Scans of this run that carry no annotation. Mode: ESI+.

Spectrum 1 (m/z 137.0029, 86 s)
- 74.011|3
- 75.009|9
- 77.987|27
- 78.013|5
- 78.990|5
- 79.019|7
- 86.003|73
- 86.993|97
- 87.998|22
- 88.905|6
- 90.000|7
- 90.947|4
- 92.930|11
- 95.008|98
- 95.998|100
- 97.005|33
- 102.951|10
- 104.016|65
- 111.995|4
- 116.006|13
- 116.911|3
- 118.923|6
- 118.992|4
- 121.913|6
- 125.012|8
- 134.923|3

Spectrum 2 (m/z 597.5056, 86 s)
- 154.987|16
- 170.956|6
- 172.998|4
- 193.965|5
- 205.005|6
- 245.947|6
- 250.914|6
- 319.947|5
- 321.933|5
- 370.281|5
- 395.485|4
- 411.933|5
- 451.490|24
- 454.931|4
- 460.495|6
- 498.500|23
- 507.500|12
- 519.492|34
- 519.723|9
- 521.057|5
- 525.944|6
- 528.498|100
- 529.003|12
- 529.499|7
- 545.493|10
- 545.956|6
- 545.997|5
- 565.945|5

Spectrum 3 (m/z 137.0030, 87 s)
- 77.988|18
- 78.994|4
- 86.004|34
- 86.993|84
- 94.951|3
- 95.009|100
- 95.999|47
- 97.006|10
- 101.998|2
- 103.999|16
- 104.016|30
- 105.005|4
- 107.000|2
- 108.990|7
- 109.972|4
- 116.008|9
- 118.946|3
- 118.991|3
- 122.976|4
- 125.008|12

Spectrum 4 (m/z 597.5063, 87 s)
- 95.010|6
- 154.987|13
- 155.931|4
- 170.955|8
- 172.996|7
- 254.968|3
- 321.929|7
- 336.930|4
- 395.488|5
- 413.930|4
- 451.492|10
- 452.011|3
- 472.478|5
- 498.499|6
- 507.506|4
- 519.496|19
- 519.993|6
- 528.434|6
- 528.498|100
- 528.994|22
- 529.489|9
- 537.507|11
- 538.000|6
- 545.489|10
- 545.951|6
- 565.967|10
- 566.473|4
- 566.970|4

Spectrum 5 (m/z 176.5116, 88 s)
- 76.998|7
- 77.989|4
- 86.003|28
- 86.995|11
- 95.009|100
- 96.002|12
- 104.015|48
- 107.000|3
- 108.995|4
- 116.005|38
- 125.011|13
- 146.007|19
- 147.007|2

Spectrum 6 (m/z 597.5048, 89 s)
- 154.987|7
- 155.932|4
- 170.960|6
- 172.997|14
- 188.971|7
- 232.910|3
- 247.927|3
- 319.931|3
- 339.954|4
- 395.236|3
- 395.481|8
- 413.927|3
- 451.492|9
- 498.498|11
- 499.010|3
- 519.494|44
- 519.993|12
- 528.496|100
- 528.999|17
- 529.484|5
- 529.983|5
- 530.492|3
- 537.497|17
- 538.001|6
- 538.506|5
- 545.499|7
- 545.964|5
- 565.966|10

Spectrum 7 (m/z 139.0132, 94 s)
- 78.996|43
- 79.020|5
- 80.002|8
- 86.993|8
- 88.989|12
- 95.060|4
- 96.963|4
- 97.006|100
- 98.998|4
- 100.997|11
- 104.942|6
- 105.966|9
- 106.009|5
- 108.988|7
- 115.017|3
- 118.017|4
- 118.989|7
- 120.986|2
- 122.967|23
- 123.006|6
- 123.976|5
- 125.002|4
- 126.999|7

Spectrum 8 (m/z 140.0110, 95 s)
- 78.995|12
- 79.023|6
- 90.987|8
- 97.007|100
- 99.006|19
- 101.992|10
- 108.987|4
- 109.970|3
- 116.998|7
- 119.015|7
- 120.989|4
- 124.961|6
- 125.000|4
- 125.974|5
- 127.000|5
- 127.950|12
- 129.962|5
- 131.999|5

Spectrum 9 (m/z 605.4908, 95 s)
- 137.923|6
- 150.951|4
- 152.947|64
- 155.934|14
- 168.960|6
- 170.958|100
- 171.959|5
- 173.943|7
- 175.987|6
- 188.969|11
- 245.939|3
- 247.934|13
- 250.919|4
- 321.933|5
- 433.939|5
- 451.965|4
- 454.943|4
- 489.482|9
- 527.477|4
- 536.484|16
- 544.993|4
- 545.489|78
- 545.989|16
- 546.493|9
- 565.972|9
- 566.477|8
- 575.491|11
- 576.496|3

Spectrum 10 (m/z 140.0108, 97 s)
- 79.000|10
- 79.024|26
- 80.991|9
- 88.993|7
- 90.988|8
- 93.983|9
- 96.073|8
- 97.009|100
- 99.004|29
- 101.001|11
- 101.993|15
- 104.952|12
- 105.964|8
- 108.967|5
- 109.011|10
- 119.013|11
- 122.970|8
- 124.966|29
- 125.002|20
- 125.970|12
- 137.948|6

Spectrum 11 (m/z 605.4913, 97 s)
- 95.011|6
- 132.940|4
- 137.925|5
- 150.957|5
- 152.948|58
- 153.946|7
- 155.934|17
- 168.961|7
- 170.957|100
- 171.959|5
- 172.953|4
- 173.946|8
- 188.967|12
- 247.935|6
- 319.933|4
- 321.932|5
- 433.947|4
- 489.482|7
- 527.482|5
- 536.486|7
- 544.493|5
- 544.994|5
- 545.491|83
- 545.992|14
- 565.961|7
- 566.485|10
- 575.492|18
- 575.994|9

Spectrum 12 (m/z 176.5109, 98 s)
- 76.998|9
- 77.988|3
- 86.004|31
- 86.993|12
- 87.998|3
- 95.009|100
- 96.001|14
- 104.014|49
- 105.013|4
- 107.000|4
- 116.005|24
- 117.001|3
- 117.999|3
- 125.012|12
- 146.007|9

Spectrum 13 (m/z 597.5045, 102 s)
- 136.973|5
- 137.046|41
- 138.049|6
- 154.988|8
- 172.996|8
- 236.968|5
- 242.082|5
- 259.931|3
- 268.918|5
- 346.027|4
- 395.986|4
- 442.501|5
- 443.013|4
- 451.494|8
- 453.951|4
- 472.486|8
- 498.498|8
- 507.509|4
- 519.500|18
- 519.992|5
- 520.323|5
- 520.492|4
- 528.499|100
- 529.002|4
- 529.494|8
- 537.503|21
- 545.956|8
- 565.960|8

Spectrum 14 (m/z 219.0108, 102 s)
- 78.996|4
- 80.993|4
- 95.009|5
- 97.006|10
- 110.984|5
- 117.007|9
- 118.063|5
- 122.088|6
- 122.986|9
- 133.023|4
- 134.955|4
- 139.002|7
- 140.994|25
- 143.931|13
- 143.982|39
- 144.970|8
- 145.977|5
- 152.965|9
- 157.009|5
- 158.949|15
- 159.009|100
- 159.063|6
- 160.990|4
- 161.016|4
- 164.040|4
- 183.995|5
- 193.068|6
- 219.010|22

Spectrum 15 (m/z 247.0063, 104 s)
- 70.060|4
- 90.980|6
- 97.007|11
- 115.023|4
- 124.047|4
- 125.001|26
- 125.943|4
- 125.971|9
- 137.046|4
- 140.996|9
- 143.012|50
- 143.984|34
- 144.987|5
- 153.895|13
- 159.008|100
- 165.053|4
- 168.919|5
- 168.992|29
- 171.905|14
- 183.988|4
- 186.929|13
- 187.002|65
- 189.917|6
- 207.975|4
- 208.973|9
- 226.962|7
- 226.987|23
- 227.993|9

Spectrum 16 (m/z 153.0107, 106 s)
- 70.003|5
- 78.996|40
- 88.981|4
- 90.979|8
- 92.007|4
- 96.992|13
- 97.007|100
- 101.015|27
- 104.996|18
- 106.966|8
- 106.989|4
- 108.990|23
- 109.015|14
- 110.019|32
- 117.000|6
- 118.016|26
- 122.969|6
- 123.008|28
- 124.986|7
- 125.006|6
- 127.001|7
- 132.015|6
- 139.001|13
- 140.940|4
- 140.979|23
- 141.017|54
- 141.989|23
- 142.999|7

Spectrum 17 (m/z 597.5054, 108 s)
- 95.013|4
- 136.975|6
- 137.046|7
- 152.946|4
- 154.987|10
- 155.935|5
- 175.987|5
- 197.071|3
- 243.951|3
- 245.944|4
- 321.935|6
- 442.482|4
- 451.489|6
- 472.493|5
- 498.500|8
- 498.981|4
- 507.502|9
- 519.494|26
- 519.714|4
- 519.999|8
- 528.496|100
- 528.998|26
- 529.503|4
- 537.503|16
- 545.492|5
- 545.950|4
- 549.214|3
- 565.974|8

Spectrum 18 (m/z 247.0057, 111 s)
- 78.997|3
- 90.903|9
- 91.051|3
- 97.006|4
- 99.003|6
- 108.913|9
- 125.001|18
- 125.974|11
- 135.924|3
- 140.995|14
- 141.989|3
- 142.976|4
- 143.012|51
- 143.985|30
- 144.023|3
- 153.896|23
- 154.896|4
- 159.006|100
- 168.916|13
- 168.992|28
- 171.906|28
- 186.929|49
- 187.003|53
- 187.990|3
- 189.916|15
- 204.908|3
- 204.944|3
- 247.005|4

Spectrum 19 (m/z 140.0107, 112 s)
- 76.963|6
- 78.997|33
- 80.992|5
- 81.999|7
- 88.001|11
- 88.988|4
- 90.982|5
- 97.007|100
- 98.997|8
- 101.995|24
- 104.958|6
- 106.989|4
- 107.960|5
- 108.969|5
- 109.943|4
- 109.981|7
- 110.012|7
- 111.023|3
- 116.963|7
- 117.014|7
- 119.016|22
- 122.952|6
- 124.964|19
- 125.002|14
- 127.944|4

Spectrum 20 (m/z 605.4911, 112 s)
- 137.921|11
- 152.948|32
- 153.009|4
- 153.949|5
- 155.933|22
- 168.960|5
- 170.958|100
- 171.958|6
- 172.956|6
- 173.942|5
- 188.969|15
- 245.940|4
- 247.928|7
- 250.909|5
- 268.930|4
- 321.937|6
- 489.475|4
- 527.477|7
- 536.491|8
- 544.482|8
- 545.487|76
- 545.928|4
- 545.991|17
- 546.491|8
- 565.951|5
- 566.480|7
- 575.495|19
- 575.991|5

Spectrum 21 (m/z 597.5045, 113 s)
- 136.980|5
- 152.946|3
- 154.943|3
- 154.985|18
- 155.982|4
- 172.995|7
- 241.121|3
- 283.699|4
- 395.484|9
- 404.486|3
- 432.486|4
- 442.487|4
- 451.505|3
- 452.936|4
- 453.948|3
- 507.519|3
- 519.491|31
- 519.995|20
- 528.392|5
- 528.499|100
- 528.993|24
- 529.506|6
- 537.151|3
- 537.502|13
- 545.487|4
- 545.965|12
- 546.016|4
- 565.962|8

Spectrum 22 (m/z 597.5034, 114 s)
- 154.992|10
- 172.995|15
- 246.927|4
- 247.929|6
- 248.923|4
- 321.926|4
- 339.945|5
- 395.990|4
- 431.952|4
- 442.490|4
- 443.004|5
- 451.491|5
- 454.935|6
- 463.494|5
- 474.943|4
- 480.986|4
- 498.500|7
- 507.497|6
- 515.709|4
- 519.494|23
- 519.994|4
- 520.156|4
- 528.499|100
- 528.936|4
- 529.001|24
- 537.503|16
- 537.981|5
- 565.962|18

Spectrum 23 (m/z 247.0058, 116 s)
- 90.902|23
- 97.008|6
- 108.916|10
- 109.973|5
- 117.009|4
- 118.904|4
- 125.000|17
- 125.970|11
- 126.924|12
- 140.997|23
- 143.012|43
- 143.982|42
- 153.892|19
- 155.892|6
- 157.012|6
- 159.008|100
- 161.014|3
- 166.998|10
- 168.916|26
- 168.991|37
- 171.904|54
- 171.976|4
- 173.906|4
- 186.930|51
- 187.003|66
- 189.914|15
- 192.962|4
- 204.937|5

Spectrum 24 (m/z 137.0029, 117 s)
- 72.985|3
- 74.030|2
- 75.919|4
- 76.998|16
- 77.989|36
- 78.010|4
- 86.001|17
- 86.969|8
- 86.992|81
- 87.904|2
- 90.916|4
- 92.861|4
- 95.008|100
- 95.971|3
- 95.998|89
- 97.009|9
- 99.004|11
- 104.013|59
- 106.998|3
- 107.991|2
- 109.006|3
- 110.036|5
- 115.018|3
- 116.005|6
- 120.965|5
- 125.012|9
- 127.001|2

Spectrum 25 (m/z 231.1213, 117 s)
- 74.929|27
- 80.045|11
- 89.906|8
- 110.912|4
- 122.939|11
- 135.931|7
- 140.948|3
- 150.947|8
- 156.097|6
- 161.003|9
- 165.005|8
- 167.063|9
- 170.957|29
- 182.099|5
- 188.923|10
- 188.968|21
- 195.128|8
- 231.122|100

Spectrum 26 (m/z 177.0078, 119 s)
- 76.997|11
- 77.995|4
- 86.003|32
- 87.000|13
- 87.996|6
- 88.992|2
- 91.054|4
- 95.009|100
- 96.006|33
- 97.003|18
- 97.994|3
- 104.014|51
- 105.012|12
- 106.010|4
- 107.000|3
- 107.997|3
- 108.996|8
- 116.006|33
- 117.004|9
- 118.000|13
- 125.011|11
- 126.011|5
- 146.008|9
- 147.007|8

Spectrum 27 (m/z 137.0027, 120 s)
- 69.986|5
- 72.939|4
- 73.980|7
- 77.005|4
- 77.060|4
- 77.986|23
- 78.014|5
- 78.978|3
- 86.004|22
- 86.991|77
- 87.925|9
- 94.038|4
- 95.008|100
- 95.998|77
- 96.048|6
- 96.998|4
- 99.006|6
- 102.955|3
- 104.014|61
- 105.006|6
- 108.010|4
- 116.006|25
- 116.992|4
- 118.945|5
- 120.966|13
- 125.007|5

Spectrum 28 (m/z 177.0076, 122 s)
- 76.996|8
- 86.003|30
- 86.993|10
- 87.999|10
- 91.055|3
- 95.009|100
- 96.005|33
- 97.003|8
- 102.951|3
- 104.014|68
- 105.012|13
- 106.010|5
- 107.001|7
- 108.995|8
- 109.989|6
- 116.005|31
- 117.003|17
- 118.001|13
- 118.993|4
- 120.955|3
- 125.012|15
- 126.009|7
- 128.017|3
- 142.977|2
- 146.008|3
- 147.006|7
- 156.988|2
- 159.009|3

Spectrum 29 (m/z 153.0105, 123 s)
- 76.965|6
- 78.996|69
- 80.953|8
- 88.983|5
- 90.978|11
- 97.008|100
- 99.011|7
- 101.012|43
- 104.994|10
- 107.009|5
- 108.991|6
- 109.012|24
- 109.147|6
- 110.020|34
- 116.964|6
- 118.014|26
- 120.990|5
- 122.968|24
- 123.007|40
- 126.999|6
- 137.002|5
- 138.965|6
- 138.998|16
- 140.912|8
- 140.980|36
- 141.017|56
- 141.987|13
- 142.997|7

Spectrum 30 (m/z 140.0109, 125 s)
- 78.996|65
- 79.019|22
- 80.024|10
- 80.993|52
- 81.034|19
- 88.990|30
- 90.956|16
- 90.987|14
- 94.976|9
- 97.008|100
- 97.998|35
- 99.002|96
- 101.991|22
- 106.959|25
- 108.968|32
- 108.991|24
- 110.007|23
- 110.948|16
- 117.014|38
- 119.011|19
- 122.970|15
- 122.985|21
- 123.976|13
- 124.967|39
- 124.999|12
- 125.973|24
- 126.982|8
- 127.001|9

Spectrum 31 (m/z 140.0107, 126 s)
- 78.995|23
- 79.021|16
- 80.993|22
- 84.871|12
- 88.991|10
- 92.006|9
- 92.979|8
- 96.969|7
- 96.990|17
- 97.008|100
- 99.001|50
- 101.993|13
- 105.961|9
- 106.963|6
- 107.961|6
- 109.962|6
- 110.008|7
- 117.014|43
- 118.980|6
- 122.968|7
- 123.017|8
- 124.966|19
- 124.999|7
- 125.974|10
- 140.012|8

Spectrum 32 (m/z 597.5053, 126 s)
- 95.011|6
- 136.975|18
- 152.950|5
- 154.986|19
- 172.995|10
- 173.948|4
- 250.916|4
- 319.937|4
- 341.961|3
- 395.485|12
- 442.490|4
- 451.493|6
- 453.941|4
- 472.490|4
- 498.494|10
- 519.492|39
- 519.993|6
- 523.391|4
- 528.498|100
- 529.002|33
- 529.237|7
- 529.487|13
- 537.457|5
- 537.505|24
- 538.002|5
- 545.483|7
- 545.956|10
- 565.951|5

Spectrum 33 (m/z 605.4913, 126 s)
- 137.924|10
- 152.947|52
- 153.943|5
- 155.933|21
- 168.961|8
- 170.957|100
- 171.958|8
- 172.951|4
- 173.946|14
- 188.971|11
- 245.938|4
- 247.933|12
- 250.916|6
- 299.887|4
- 299.933|4
- 341.930|5
- 489.475|7
- 527.473|4
- 536.491|5
- 536.981|4
- 544.983|3
- 545.488|82
- 545.984|27
- 546.479|6
- 565.965|12
- 566.477|4
- 566.943|6
- 575.486|13

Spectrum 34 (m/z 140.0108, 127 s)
- 78.996|35
- 80.990|18
- 87.991|4
- 88.990|18
- 90.949|3
- 97.006|100
- 97.991|8
- 99.004|43
- 101.006|4
- 101.996|6
- 108.972|4
- 110.008|6
- 117.011|3
- 118.991|6
- 121.951|4
- 122.987|3
- 124.012|4
- 124.961|4
- 125.001|10
- 125.974|3
- 127.952|4
- 131.997|4

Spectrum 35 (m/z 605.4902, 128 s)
- 137.923|8
- 150.950|5
- 152.948|55
- 152.999|4
- 155.932|12
- 168.959|5
- 170.958|100
- 171.959|7
- 172.951|5
- 173.945|14
- 188.970|15
- 238.961|4
- 245.950|4
- 247.935|8
- 321.930|5
- 341.938|7
- 489.486|9
- 536.480|11
- 544.490|6
- 545.487|84
- 545.992|13
- 546.489|15
- 565.958|10
- 566.003|3
- 566.487|10
- 566.982|4
- 575.492|14
- 575.998|7

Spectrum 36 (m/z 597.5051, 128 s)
- 95.011|4
- 138.972|3
- 154.984|7
- 170.958|7
- 172.996|3
- 175.994|4
- 247.933|4
- 298.954|3
- 330.956|3
- 339.945|4
- 433.919|5
- 442.467|3
- 451.499|14
- 472.492|6
- 498.497|4
- 498.992|3
- 507.496|7
- 519.495|28
- 519.798|3
- 519.995|5
- 528.499|100
- 528.994|21
- 529.496|6
- 537.499|18
- 538.503|4
- 540.508|5
- 545.991|10
- 565.975|5

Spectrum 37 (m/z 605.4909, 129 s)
- 123.992|6
- 137.925|10
- 150.950|5
- 152.948|53
- 155.934|30
- 168.966|10
- 170.957|100
- 172.962|4
- 173.945|8
- 186.975|3
- 188.967|25
- 245.938|5
- 247.932|11
- 256.966|4
- 299.924|4
- 319.932|4
- 321.933|8
- 433.943|6
- 454.930|3
- 545.490|76
- 545.993|16
- 546.497|5
- 565.964|10
- 566.484|8
- 566.673|3
- 566.958|5
- 575.488|12
- 575.990|6

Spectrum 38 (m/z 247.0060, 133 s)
- 79.000|4
- 90.902|24
- 108.912|10
- 109.978|4
- 110.915|3
- 117.011|3
- 125.001|36
- 127.988|10
- 140.995|21
- 141.988|4
- 143.011|68
- 143.982|41
- 153.895|28
- 159.007|99
- 160.012|4
- 165.025|6
- 166.994|5
- 168.918|26
- 168.992|35
- 169.925|4
- 171.903|72
- 171.981|4
- 185.008|6
- 186.928|100
- 187.002|89
- 188.005|4
- 189.915|18
- 204.940|7

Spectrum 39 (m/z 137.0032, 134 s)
- 77.988|34
- 78.074|2
- 78.991|7
- 79.020|2
- 80.010|4
- 86.003|41
- 86.102|3
- 86.994|100
- 87.924|4
- 87.989|3
- 91.982|3
- 92.055|2
- 94.988|3
- 95.009|88
- 95.998|59
- 96.997|5
- 104.014|22
- 105.002|2
- 105.985|2
- 107.000|4
- 107.988|4
- 108.011|3
- 116.988|3
- 118.998|3
- 120.962|2
- 125.010|5

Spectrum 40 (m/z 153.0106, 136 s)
- 70.941|5
- 78.995|49
- 79.019|15
- 88.964|4
- 97.007|100
- 98.995|5
- 100.942|4
- 101.013|33
- 104.962|12
- 104.995|15
- 108.990|8
- 109.010|9
- 110.020|23
- 120.991|4
- 122.969|9
- 123.008|16
- 124.953|4
- 124.987|4
- 126.848|3
- 138.929|5
- 138.999|16
- 140.957|3
- 140.979|31
- 141.014|37
- 141.991|18
- 142.995|9
- 143.968|8
- 150.965|3

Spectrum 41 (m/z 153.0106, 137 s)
- 72.936|4
- 74.929|6
- 78.997|21
- 79.021|8
- 80.025|9
- 88.989|6
- 90.976|4
- 93.987|3
- 97.008|100
- 100.004|3
- 101.014|11
- 104.966|5
- 104.994|16
- 106.974|6
- 108.971|5
- 108.991|11
- 109.009|5
- 110.017|10
- 118.017|5
- 120.025|3
- 123.009|22
- 126.998|3
- 132.015|16
- 140.980|31
- 141.016|23
- 141.988|19
- 142.993|9
- 143.970|4

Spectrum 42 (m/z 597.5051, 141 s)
- 136.973|8
- 154.983|7
- 170.958|3
- 223.067|3
- 247.937|4
- 276.975|3
- 321.937|8
- 342.931|5
- 395.481|8
- 451.498|4
- 454.938|3
- 473.509|3
- 498.493|5
- 507.393|3
- 507.501|8
- 519.491|17
- 520.495|3
- 522.263|3
- 528.424|4
- 528.495|100
- 528.943|6
- 529.011|6
- 529.485|9
- 537.501|17
- 538.005|5
- 540.007|7
- 545.487|4
- 545.959|3

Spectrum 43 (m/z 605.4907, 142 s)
- 123.994|5
- 137.908|10
- 137.925|9
- 150.950|6
- 152.947|66
- 155.935|18
- 168.958|13
- 170.959|100
- 171.958|6
- 172.954|5
- 173.940|13
- 185.947|6
- 188.969|24
- 250.915|6
- 339.949|7
- 433.939|8
- 453.954|7
- 489.478|6
- 536.491|6
- 537.481|5
- 545.489|90
- 545.995|48
- 546.491|12
- 565.966|15
- 566.490|11
- 566.975|5
- 575.491|28
- 576.491|5

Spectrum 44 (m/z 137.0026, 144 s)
- 72.942|4
- 76.996|5
- 77.987|25
- 78.011|4
- 78.994|7
- 79.021|4
- 80.012|3
- 86.004|25
- 86.993|82
- 87.918|2
- 94.948|5
- 95.009|100
- 95.998|84
- 97.002|3
- 104.013|62
- 105.015|3
- 105.043|3
- 116.006|16
- 116.096|2
- 132.922|3

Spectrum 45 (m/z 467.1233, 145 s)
- 84.044|2
- 85.028|3
- 109.076|5
- 149.074|3
- 187.087|6
- 189.102|2
- 191.071|9
- 215.009|9
- 233.095|3
- 235.099|7
- 239.001|2
- 240.016|7
- 249.102|2
- 253.024|6
- 254.026|7
- 255.004|6
- 255.042|31
- 256.013|4
- 256.047|9
- 257.003|3
- 257.042|4
- 320.069|4
- 337.102|2
- 338.052|3
- 389.162|3
- 410.276|2
- 421.117|3
- 467.124|100

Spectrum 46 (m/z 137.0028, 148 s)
- 74.938|5
- 77.989|37
- 86.002|25
- 86.993|99
- 91.977|8
- 95.008|100
- 95.060|5
- 95.081|4
- 95.977|6
- 95.999|94
- 96.980|6
- 97.011|4
- 99.007|12
- 102.953|6
- 104.014|34
- 104.139|3
- 108.890|8
- 116.005|9
- 116.037|7
- 125.015|3
- 126.004|7

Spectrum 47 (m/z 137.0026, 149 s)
- 74.976|2
- 76.999|4
- 77.988|26
- 79.020|3
- 83.017|2
- 86.003|24
- 86.992|91
- 87.929|2
- 87.997|5
- 91.975|2
- 92.986|2
- 94.978|2
- 95.009|100
- 95.999|50
- 97.004|7
- 99.006|6
- 103.962|2
- 104.013|39
- 105.005|4
- 108.010|5
- 116.005|14
- 117.000|6
- 118.999|3
- 120.043|3
- 125.008|2

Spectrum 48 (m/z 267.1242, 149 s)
- 79.020|12
- 93.070|16
- 95.048|12
- 109.066|11
- 119.086|21
- 123.082|23
- 125.051|11
- 133.103|13
- 136.016|12
- 144.948|25
- 151.038|22
- 161.131|15
- 167.034|16
- 174.071|13
- 175.116|12
- 175.150|13
- 179.036|100
- 192.047|28
- 193.047|21
- 197.793|10
- 201.058|13
- 206.955|12
- 207.068|67
- 209.075|12
- 221.158|24
- 249.111|26
- 249.150|33
- 250.116|10

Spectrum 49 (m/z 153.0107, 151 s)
- 78.997|38
- 79.020|11
- 88.963|6
- 90.946|6
- 90.981|16
- 97.007|100
- 99.003|6
- 101.012|37
- 104.959|4
- 104.996|21
- 106.973|8
- 108.988|15
- 109.011|15
- 110.015|10
- 114.999|8
- 118.017|12
- 119.022|5
- 120.989|4
- 123.008|22
- 123.979|4
- 132.013|13
- 140.011|4
- 140.979|13
- 141.017|24
- 141.123|3
- 141.988|4
- 142.997|8
- 150.967|5

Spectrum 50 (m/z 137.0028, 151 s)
- 69.988|6
- 72.937|5
- 77.988|20
- 78.976|4
- 86.006|20
- 86.993|100
- 87.072|4
- 87.997|8
- 89.998|3
- 95.008|89
- 95.998|62
- 97.004|5
- 98.923|3
- 102.001|5
- 104.016|36
- 105.007|4
- 107.002|4
- 116.005|18
- 116.995|4
- 117.985|6
- 118.949|2
- 125.012|6

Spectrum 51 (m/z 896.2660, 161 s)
- 106.046|11
- 119.088|12
- 149.101|17
- 182.076|11
- 207.067|40
- 213.092|19
- 214.094|23
- 217.084|13
- 229.082|18
- 257.080|100
- 258.076|17
- 258.100|13
- 275.092|29
- 276.101|13
- 287.058|14
- 293.102|22
- 294.073|19
- 305.074|23
- 305.110|27
- 312.073|17
- 315.084|13
- 349.062|28
- 351.109|15
- 355.125|14
- 367.080|26
- 458.131|32
- 641.169|27
- 734.760|12

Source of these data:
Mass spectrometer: Maxis II HD Bruker q-TOF
Run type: standard
Project: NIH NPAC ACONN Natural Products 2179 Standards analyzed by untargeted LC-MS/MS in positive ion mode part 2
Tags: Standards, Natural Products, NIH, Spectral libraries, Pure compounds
